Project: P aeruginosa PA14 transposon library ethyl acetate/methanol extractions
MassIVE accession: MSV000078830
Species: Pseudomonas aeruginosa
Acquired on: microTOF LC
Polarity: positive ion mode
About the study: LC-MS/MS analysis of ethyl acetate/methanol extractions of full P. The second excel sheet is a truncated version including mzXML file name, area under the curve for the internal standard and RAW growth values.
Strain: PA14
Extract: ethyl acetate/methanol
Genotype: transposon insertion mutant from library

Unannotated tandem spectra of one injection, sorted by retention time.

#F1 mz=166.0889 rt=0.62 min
{[77.039,111] [91.054,86] [95.048,113] [103.055,1000] [104.058,111] [105.046,145] [119.073,45] [120.082,821] [121.086,115]}

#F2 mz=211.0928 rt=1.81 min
{[70.066,48] [84.045,68] [93.044,62] [110.070,48] [112.025,51] [121.037,43] [128.078,43] [140.052,60] [141.056,59] [142.059,41] [168.069,1000] [169.067,141] [181.075,83] [182.078,121] [183.090,363] [184.089,71] [194.085,43] [196.059,330] [197.069,95] [198.066,86] [199.036,41]}

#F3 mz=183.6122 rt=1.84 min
{[70.066,73] [83.062,213] [86.096,108] [93.042,183] [95.059,83] [98.059,78] [110.071,1000] [111.076,213] [131.068,53] [147.048,75] [156.079,78] [163.108,65]}

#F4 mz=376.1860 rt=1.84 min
{[86.096,388] [102.053,151] [116.073,310] [125.076,265] [132.106,249] [136.064,233] [152.068,188] [153.101,469] [154.103,204] [155.081,359] [163.092,147] [165.142,159] [174.081,151] [181.091,535] [181.166,176] [200.086,163] [220.152,253] [227.130,163] [229.154,992] [239.138,637] [240.144,180] [247.131,208] [266.190,159] [267.134,269] [294.182,371] [295.192,200] [312.193,1000] [313.183,159]}

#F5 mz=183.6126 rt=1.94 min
{[86.096,124] [93.038,41] [110.072,1000] [111.068,71] [116.068,104] [156.079,178] [162.116,69]}

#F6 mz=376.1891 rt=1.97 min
{[70.066,316] [72.081,123] [98.103,69] [116.070,84] [119.046,74] [124.078,71] [130.106,74] [136.073,323] [137.078,71] [143.117,74] [149.072,69] [153.101,132] [155.085,91] [159.055,76] [164.070,95] [181.099,165] [215.124,74] [227.136,82] [229.156,100] [230.155,84] [233.128,1000] [234.131,141] [239.136,165] [246.113,69] [294.180,145] [312.191,433] [315.180,69] [328.177,71]}

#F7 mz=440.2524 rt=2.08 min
{[86.096,120] [116.074,259] [141.104,98] [166.101,81] [167.079,160] [169.138,108] [181.095,93] [183.146,139] [184.111,183] [185.094,120] [195.080,301] [196.063,392] [197.128,118] [211.145,176] [212.105,1000] [213.103,129] [214.153,98] [227.110,125] [229.152,396] [230.117,249] [296.149,73] [309.136,127] [316.109,75] [326.197,83] [327.163,461] [328.171,75] [375.200,73] [423.222,73]}

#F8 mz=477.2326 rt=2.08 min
{[70.066,85] [120.079,111] [124.042,77] [135.089,94] [136.074,88] [150.054,203] [151.068,175] [155.085,100] [157.097,244] [158.092,90] [167.083,109] [168.066,83] [169.132,117] [181.060,85] [197.126,179] [214.050,201] [221.108,79] [224.190,77] [228.081,77] [229.153,1000] [230.160,156] [235.065,90] [237.122,81] [245.074,143] [249.092,169] [289.127,81] [329.195,96] [378.148,90]}

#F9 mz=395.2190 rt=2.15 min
{[70.065,197] [110.073,1000] [110.995,109] [147.071,166] [155.091,909] [199.104,128] [203.112,119] [206.139,131] [217.120,734] [229.122,122] [235.117,219] [244.155,162] [245.124,159] [248.120,209] [249.098,344] [266.123,850] [267.148,144] [272.142,109] [276.178,137] [282.122,119] [294.123,150] [296.160,134] [314.170,259] [324.137,125] [328.149,238] [341.144,122] [345.173,225] [363.178,309]}

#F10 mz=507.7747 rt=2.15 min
{[110.072,177] [155.097,239] [181.093,119] [183.148,144] [191.081,187] [199.137,173] [208.104,117] [209.096,123] [213.123,1000] [217.118,876] [218.123,204] [237.119,165] [246.132,130] [247.122,109] [249.101,113] [263.139,107] [266.123,475] [300.158,142] [314.172,656] [327.151,187] [345.170,206] [346.147,154] [363.174,284] [392.167,163] [446.216,138] [474.212,257] [475.203,107] [491.230,179]}

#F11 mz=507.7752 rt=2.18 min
{[110.073,170] [171.145,182] [191.082,207] [199.140,177] [208.111,279] [213.123,497] [217.118,1000] [226.116,135] [237.120,321] [246.122,209] [249.100,131] [266.123,466] [296.167,96] [302.162,100] [314.171,545] [315.169,122] [327.160,131] [328.181,114] [328.684,177] [345.164,197] [346.158,108] [363.180,317] [364.175,120] [446.216,205] [473.231,138] [474.217,339] [491.234,171] [492.238,110]}

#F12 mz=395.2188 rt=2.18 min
{[70.063,260] [84.049,92] [110.071,854] [130.041,88] [136.084,135] [138.069,92] [155.095,321] [156.075,125] [176.080,125] [199.107,235] [205.078,102] [211.143,183] [217.116,456] [221.111,110] [235.120,110] [238.133,110] [240.134,140] [248.114,92] [249.097,350] [256.933,106] [266.124,1000] [267.129,140] [276.182,100] [300.145,242] [314.176,148] [328.140,125] [339.209,90] [363.179,373]}

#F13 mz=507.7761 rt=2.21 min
{[70.064,58] [110.071,130] [116.072,88] [155.093,96] [171.146,159] [181.099,79] [191.080,115] [197.130,68] [199.142,182] [208.111,113] [209.091,82] [213.124,1000] [217.118,496] [235.120,76] [246.122,83] [249.097,78] [263.139,67] [266.128,157] [300.145,62] [314.172,339] [315.176,58] [328.178,95] [345.165,144] [346.156,71] [363.181,164] [473.227,66] [474.213,141] [491.240,109]}

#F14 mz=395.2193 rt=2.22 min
{[70.065,85] [110.073,744] [111.075,122] [140.083,70] [155.092,572] [166.060,126] [185.194,87] [199.106,87] [209.089,157] [211.138,114] [213.084,72] [217.121,604] [218.128,89] [231.090,99] [233.153,83] [238.122,72] [249.099,246] [266.126,1000] [267.139,93] [279.124,83] [297.169,76] [314.160,109] [322.172,176] [328.150,109] [329.140,78] [334.203,74] [363.174,207] [375.200,74]}

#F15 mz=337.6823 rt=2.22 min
{[70.064,126] [72.078,143] [83.060,60] [111.089,66] [130.049,324] [136.072,251] [137.075,79] [143.119,665] [147.076,324] [148.080,88] [162.088,57] [168.087,62] [171.115,163] [182.102,68] [188.059,59] [201.098,62] [208.102,62] [209.103,59] [211.111,77] [224.142,66] [227.101,511] [233.129,614] [235.133,79] [240.154,62] [244.128,1000] [245.130,82] [250.890,62] [261.122,132]}

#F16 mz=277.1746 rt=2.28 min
{[70.065,865] [72.087,135] [84.048,353] [85.984,147] [86.096,282] [87.099,167] [94.080,147] [98.063,212] [110.073,263] [123.058,115] [130.052,215] [137.067,106] [147.079,272] [151.102,115] [168.128,122] [169.132,603] [183.149,1000] [184.077,119] [193.128,183] [194.115,295] [197.130,221] [211.143,641] [215.131,115] [227.112,163] [244.124,349] [254.172,109] [264.211,240] [271.048,109]}

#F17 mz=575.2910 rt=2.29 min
{[116.073,134] [120.081,428] [126.054,267] [183.154,105] [195.119,169] [198.123,125] [211.148,178] [213.123,103] [216.098,105] [217.130,822] [218.134,200] [223.153,158] [226.119,485] [227.103,134] [234.109,165] [235.114,121] [244.133,177] [245.130,605] [251.149,127] [266.122,110] [314.659,110] [329.172,110] [331.160,971] [332.163,364] [428.215,1000] [429.214,373] [430.210,125] [470.227,120]}

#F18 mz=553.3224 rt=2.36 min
{[72.081,41] [87.051,46] [115.074,44] [136.075,87] [147.079,141] [181.097,41] [183.148,233] [189.085,81] [197.128,181] [211.141,159] [212.104,150] [213.096,140] [225.126,59] [227.104,113] [229.154,477] [230.117,1000] [231.119,120] [239.117,41] [244.128,486] [245.115,571] [246.114,71] [267.117,61] [309.141,41] [326.199,83] [327.211,63] [343.197,81] [423.243,57] [523.754,48]}

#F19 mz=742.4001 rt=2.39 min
{[169.133,332] [185.170,219] [197.129,166] [213.120,132] [223.112,136] [226.124,245] [229.153,211] [245.121,358] [284.127,1000] [285.126,302] [286.111,147] [294.169,158] [300.156,415] [302.157,204] [331.161,370] [352.204,223] [369.211,264] [383.194,336] [385.730,151] [397.211,449] [454.239,177] [468.278,449] [496.273,423] [567.340,140] [585.300,162] [595.345,174] [643.330,208] [742.398,555]}

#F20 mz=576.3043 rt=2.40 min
{[110.072,306] [155.089,140] [166.060,249] [170.043,122] [178.136,166] [183.145,239] [191.085,169] [195.117,226] [211.142,275] [213.119,171] [217.120,569] [235.118,195] [244.132,229] [245.129,130] [251.150,234] [258.058,120] [266.120,299] [267.122,122] [277.130,135] [314.174,1000] [315.161,299] [326.214,166] [331.160,164] [363.174,447] [411.174,158] [428.218,397] [431.237,130] [500.221,153]}

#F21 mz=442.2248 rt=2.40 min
{[70.066,195] [84.041,123] [84.080,198] [116.075,287] [173.132,177] [181.064,174] [183.144,180] [184.154,449] [185.093,150] [197.130,171] [199.077,123] [200.137,120] [203.103,135] [209.124,120] [211.145,407] [213.126,1000] [215.143,135] [217.094,249] [227.100,159] [229.157,934] [230.158,120] [244.119,153] [276.165,108] [293.162,108] [326.210,587] [327.197,114] [346.177,114] [380.665,111]}

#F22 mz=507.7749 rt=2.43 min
{[110.071,146] [155.091,225] [181.098,316] [199.145,143] [209.101,141] [213.124,1000] [217.118,647] [227.127,244] [235.119,199] [245.124,218] [257.107,146] [266.126,347] [267.127,204] [283.113,212] [301.152,159] [314.171,454] [327.162,239] [328.169,133] [329.164,135] [330.167,138] [343.171,130] [346.157,321] [363.173,151] [364.172,321] [407.223,464] [473.224,143] [474.214,178] [492.237,133]}

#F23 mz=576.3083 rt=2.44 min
{[110.071,483] [116.071,214] [183.148,241] [211.143,497] [217.117,619] [223.153,350] [226.119,194] [235.119,466] [237.126,167] [246.126,184] [248.111,173] [249.099,177] [251.156,262] [266.124,558] [267.130,190] [292.180,170] [306.136,163] [314.167,1000] [315.165,381] [346.138,177] [354.168,208] [357.210,177] [363.171,323] [364.178,167] [405.722,160] [419.720,201] [420.715,173] [428.214,201]}

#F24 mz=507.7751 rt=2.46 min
{[110.072,423] [120.080,510] [138.062,234] [163.084,213] [171.144,276] [181.096,544] [196.115,218] [197.132,335] [199.139,376] [207.129,243] [208.109,255] [213.124,966] [217.120,1000] [218.118,251] [226.118,197] [247.121,260] [255.097,260] [266.129,523] [300.132,272] [302.157,314] [312.193,222] [314.171,607] [345.170,598] [363.179,406] [374.151,209] [407.221,875] [474.203,598] [491.235,230]}

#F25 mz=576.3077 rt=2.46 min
{[110.075,297] [118.082,127] [167.085,127] [183.146,233] [203.105,197] [211.146,276] [217.120,639] [223.154,245] [224.157,136] [226.122,155] [229.157,188] [235.123,430] [236.126,239] [237.117,164] [244.131,139] [245.138,185] [249.102,227] [251.146,406] [259.128,215] [267.127,194] [279.142,139] [314.172,1000] [315.165,309] [331.154,188] [341.180,212] [363.180,270] [376.187,148] [420.214,142]}

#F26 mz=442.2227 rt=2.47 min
{[86.095,178] [110.072,193] [116.068,96] [148.078,102] [155.087,114] [156.075,102] [157.100,126] [166.052,94] [181.063,161] [182.042,167] [183.151,354] [185.090,105] [201.123,94] [204.104,94] [211.149,284] [212.141,117] [213.137,102] [215.117,102] [226.091,187] [226.115,96] [229.157,1000] [230.163,412] [245.084,170] [253.120,102] [267.130,111] [324.119,117] [326.213,322] [337.153,205]}

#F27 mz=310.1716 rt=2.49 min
{[70.065,571] [84.079,181] [86.090,93] [98.066,95] [99.091,81] [104.057,139] [112.072,93] [116.075,76] [120.082,419] [129.097,93] [130.088,141] [132.084,95] [135.089,85] [140.144,85] [147.114,537] [148.109,81] [149.119,78] [181.092,176] [190.031,85] [191.113,78] [209.133,98] [217.134,893] [218.135,122] [226.154,285] [244.166,1000] [245.159,115] [300.167,239] [301.171,120]}

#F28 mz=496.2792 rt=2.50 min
{[70.059,123] [86.096,133] [110.070,72] [136.084,68] [141.073,101] [155.085,111] [169.138,139] [183.075,278] [183.150,660] [184.068,76] [191.087,78] [211.139,111] [215.140,68] [216.136,72] [217.130,83] [225.116,68] [231.172,74] [238.119,169] [239.122,119] [266.119,1000] [267.122,121] [314.174,123] [328.214,137] [351.201,577] [352.214,97] [363.171,78] [383.245,185] [389.722,74]}

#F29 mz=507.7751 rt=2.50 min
{[129.105,78] [152.084,66] [155.077,88] [171.148,175] [181.097,128] [183.153,80] [197.124,73] [199.148,177] [208.102,84] [209.096,115] [213.125,1000] [214.133,68] [217.122,109] [220.114,69] [226.117,91] [227.110,128] [233.149,108] [235.113,69] [266.127,104] [295.162,126] [296.175,71] [312.188,88] [314.175,161] [315.169,91] [392.163,84] [473.223,80] [474.214,144] [494.730,77]}

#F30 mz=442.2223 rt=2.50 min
{[70.064,80] [98.057,132] [126.052,77] [140.073,77] [141.096,80] [162.100,82] [181.062,150] [183.147,442] [184.155,185] [196.065,96] [202.051,87] [203.108,182] [204.122,77] [211.146,374] [217.086,102] [220.085,100] [229.156,1000] [230.158,264] [235.121,77] [244.110,82] [245.127,84] [251.152,153] [263.141,107] [271.100,121] [280.062,80] [285.120,77] [326.211,610] [327.214,162]}

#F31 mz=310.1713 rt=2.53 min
{[70.065,302] [71.068,69] [84.081,275] [93.066,55] [104.049,97] [120.080,315] [121.086,55] [129.105,142] [130.086,231] [131.093,50] [147.115,307] [148.112,95] [153.099,69] [177.079,52] [181.100,67] [186.089,90] [189.144,52] [199.121,55] [217.132,293] [218.132,87] [226.153,142] [227.161,74] [240.134,57] [242.114,55] [244.168,1000] [245.162,196] [300.171,181] [301.174,111]}

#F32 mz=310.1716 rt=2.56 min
{[70.065,414] [84.082,212] [85.091,65] [86.090,114] [95.059,67] [98.028,74] [104.054,203] [107.088,67] [110.070,65] [120.082,552] [121.086,107] [125.074,197] [129.106,199] [130.083,199] [133.089,63] [147.113,398] [156.103,81] [161.087,61] [189.083,61] [199.135,69] [209.129,87] [217.132,503] [218.138,116] [226.156,141] [244.165,1000] [245.166,221] [300.173,136] [301.175,90]}

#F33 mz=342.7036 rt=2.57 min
{[70.066,128] [86.095,388] [102.053,79] [123.121,79] [133.057,100] [136.076,70] [140.144,74] [174.047,65] [183.148,188] [184.155,128] [197.128,291] [198.129,81] [202.096,70] [210.075,70] [213.091,209] [215.139,918] [216.143,314] [226.131,70] [229.159,1000] [230.153,112] [231.176,74] [239.118,98] [243.136,623] [244.149,112] [252.103,74] [277.136,74] [291.146,72] [341.190,70]}

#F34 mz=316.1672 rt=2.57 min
{[112.090,154] [127.070,80] [129.105,80] [140.068,75] [141.104,123] [146.060,75] [153.068,126] [156.071,82] [163.116,80] [167.121,129] [168.021,100] [178.098,69] [181.088,77] [196.074,75] [209.142,80] [211.120,82] [212.107,75] [213.087,314] [215.112,69] [227.114,226] [229.138,69] [230.117,87] [260.052,98] [263.089,90] [265.151,69] [272.138,1000] [273.135,146] [281.162,87]}

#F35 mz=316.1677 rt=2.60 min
{[70.063,190] [85.076,87] [87.075,92] [102.095,72] [110.083,85] [112.085,170] [114.105,75] [115.081,92] [141.113,77] [142.105,147] [160.070,80] [169.133,75] [180.069,87] [183.126,267] [186.080,90] [200.154,252] [212.105,232] [213.086,142] [225.154,85] [227.119,165] [233.094,85] [240.114,92] [249.076,120] [255.114,87] [260.058,75] [272.136,1000] [273.133,87] [297.169,75]}

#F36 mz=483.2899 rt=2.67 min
{[70.066,136] [86.098,175] [98.059,90] [129.068,90] [147.094,92] [183.147,228] [211.144,224] [215.139,1000] [216.140,122] [225.078,152] [229.152,94] [237.124,90] [262.142,106] [263.151,90] [266.156,99] [275.145,94] [285.130,94] [294.178,205] [308.199,260] [334.177,99] [345.205,168] [359.152,88] [368.197,94] [391.241,94] [421.291,99] [422.233,88] [440.250,131] [481.251,161]}

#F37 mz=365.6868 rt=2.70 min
{[70.068,250] [71.073,106] [84.077,279] [94.068,103] [101.067,98] [110.077,147] [120.080,144] [129.105,109] [130.094,124] [145.007,106] [147.114,184] [167.083,1000] [168.087,216] [169.130,109] [176.116,109] [181.131,103] [195.080,164] [217.133,213] [218.145,106] [226.150,273] [231.133,98] [234.127,112] [244.165,738] [245.161,201] [257.107,115] [258.119,101] [285.119,103] [358.162,109]}

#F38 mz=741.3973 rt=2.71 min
{[155.083,247] [183.149,319] [211.141,163] [217.138,193] [230.114,1000] [231.116,205] [240.172,257] [245.132,161] [251.152,133] [252.137,227] [284.128,183] [285.203,158] [293.158,151] [294.163,138] [302.148,143] [326.201,237] [337.226,496] [338.233,126] [349.185,143] [365.216,444] [377.177,126] [400.209,151] [461.278,161] [484.294,570] [512.277,580] [513.284,210] [594.322,240] [741.389,442]}

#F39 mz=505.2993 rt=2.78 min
{[70.066,120] [115.090,98] [132.098,66] [133.067,114] [136.074,79] [146.058,136] [155.133,76] [197.121,136] [198.125,81] [213.086,109] [215.139,136] [225.125,76] [226.120,340] [227.122,85] [229.154,1000] [230.115,588] [243.132,65] [245.168,87] [249.161,74] [270.114,92] [325.199,140] [339.208,149] [353.175,127] [354.186,78] [358.210,68] [410.269,113] [438.271,83] [468.245,232]}

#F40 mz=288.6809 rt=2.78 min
{[70.066,175] [83.060,214] [84.080,127] [86.096,135] [110.071,1000] [119.067,119] [138.063,123] [157.084,155] [161.103,175] [164.021,123] [166.060,131] [171.141,115] [178.134,790] [181.108,127] [186.097,119] [188.120,107] [198.092,107] [199.126,147] [201.100,107] [206.121,151] [212.130,119] [223.155,611] [233.133,115] [251.151,111] [252.153,333] [265.078,147] [279.145,194] [286.175,182]}

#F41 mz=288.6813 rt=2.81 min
{[72.081,61] [81.045,109] [86.096,170] [93.047,61] [107.062,65] [110.069,1000] [111.075,67] [116.068,177] [122.041,74] [130.084,67] [132.047,74] [138.065,61] [152.139,86] [162.084,65] [166.106,107] [178.135,301] [183.144,86] [184.085,67] [185.099,86] [206.128,193] [211.157,69] [223.157,565] [224.168,111] [229.160,74] [249.146,63] [251.145,361] [253.156,63] [263.141,65]}

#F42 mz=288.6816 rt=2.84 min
{[70.065,184] [83.062,65] [110.073,1000] [111.073,53] [114.058,71] [116.074,203] [117.072,53] [119.067,53] [123.050,65] [148.047,67] [150.101,71] [155.093,126] [162.052,50] [166.118,73] [178.133,655] [179.129,64] [183.153,117] [194.114,64] [202.105,57] [206.121,57] [207.147,76] [223.155,731] [224.163,124] [234.122,80] [236.141,64] [251.157,216] [252.154,67] [280.158,74]}

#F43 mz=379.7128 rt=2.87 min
{[70.064,161] [72.079,102] [102.056,61] [118.085,73] [120.084,88] [141.096,54] [143.118,88] [149.119,51] [158.100,53] [169.095,126] [171.113,156] [174.131,119] [183.113,244] [184.120,62] [194.124,60] [197.128,75] [199.106,337] [217.133,1000] [218.139,199] [227.110,102] [229.120,238] [230.121,73] [245.126,376] [268.164,130] [273.166,115] [316.167,72] [326.173,57] [344.202,57]}

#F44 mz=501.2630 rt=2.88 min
{[70.065,227] [120.082,70] [133.055,84] [136.075,207] [155.080,409] [183.148,347] [204.143,112] [213.090,230] [214.091,83] [217.130,119] [229.152,54] [230.115,1000] [231.119,112] [233.133,330] [240.174,95] [245.126,197] [252.132,299] [261.121,231] [269.157,64] [301.190,107] [318.144,60] [329.181,79] [337.222,464] [365.225,147] [387.200,73] [399.199,158] [408.188,64] [415.203,67]}

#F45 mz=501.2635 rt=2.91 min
{[70.066,119] [120.081,111] [136.079,163] [155.083,375] [183.148,262] [201.136,81] [204.144,100] [211.144,78] [213.087,322] [217.139,127] [224.145,93] [229.153,84] [230.116,1000] [231.119,186] [233.133,354] [240.172,107] [245.130,84] [252.133,141] [261.127,195] [269.161,134] [290.151,103] [301.192,149] [318.142,78] [329.181,100] [337.225,216] [365.223,112] [399.202,74] [408.181,74]}

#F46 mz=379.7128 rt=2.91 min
{[70.066,210] [72.081,149] [84.045,88] [102.054,84] [110.070,76] [116.074,92] [118.080,84] [120.080,260] [141.103,198] [143.122,158] [169.125,113] [170.105,113] [171.112,206] [194.129,88] [195.133,76] [199.105,269] [217.133,1000] [218.137,212] [227.103,279] [229.117,343] [230.116,107] [245.131,301] [247.097,84] [266.123,86] [268.167,179] [273.157,153] [326.169,103] [345.206,97]}

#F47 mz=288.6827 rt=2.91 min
{[70.066,88] [110.072,1000] [111.073,95] [116.070,166] [178.135,485] [179.133,104] [181.114,71] [206.130,60] [207.143,42] [223.157,688] [224.158,69] [233.145,63] [251.153,245] [252.157,54]}

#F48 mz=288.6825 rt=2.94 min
{[70.063,55] [83.060,41] [86.095,98] [95.060,81] [110.071,1000] [111.075,87] [116.072,146] [178.134,537] [179.138,78] [206.136,51] [223.155,471] [224.158,143] [251.155,184] [252.153,44]}

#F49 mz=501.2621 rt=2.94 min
{[70.066,103] [72.092,136] [114.092,115] [120.078,100] [127.085,118] [136.076,112] [147.048,112] [155.084,324] [183.149,180] [195.063,100] [201.123,106] [204.140,127] [213.085,614] [221.089,100] [228.167,133] [230.116,1000] [240.178,180] [247.158,139] [252.127,168] [261.120,330] [301.182,209] [302.152,159] [329.183,207] [330.178,159] [339.203,115] [352.144,124] [365.217,177] [371.218,112]}

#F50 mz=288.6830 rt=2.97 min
{[70.065,98] [86.096,55] [93.044,95] [110.072,1000] [111.073,91] [116.072,108] [178.134,617] [179.133,45] [183.151,48] [193.135,58] [223.155,536] [224.164,119] [251.153,268] [252.150,52]}

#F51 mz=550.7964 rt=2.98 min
{[70.063,172] [136.074,220] [155.083,175] [156.087,98] [171.110,134] [172.099,100] [183.150,404] [184.025,93] [211.146,120] [213.087,488] [217.136,141] [224.143,105] [229.153,421] [230.114,1000] [231.111,177] [235.145,227] [240.180,112] [245.126,115] [252.129,165] [263.141,110] [296.134,163] [313.191,96] [337.224,555] [338.228,266] [365.216,392] [391.189,105] [409.206,98] [439.188,124]}
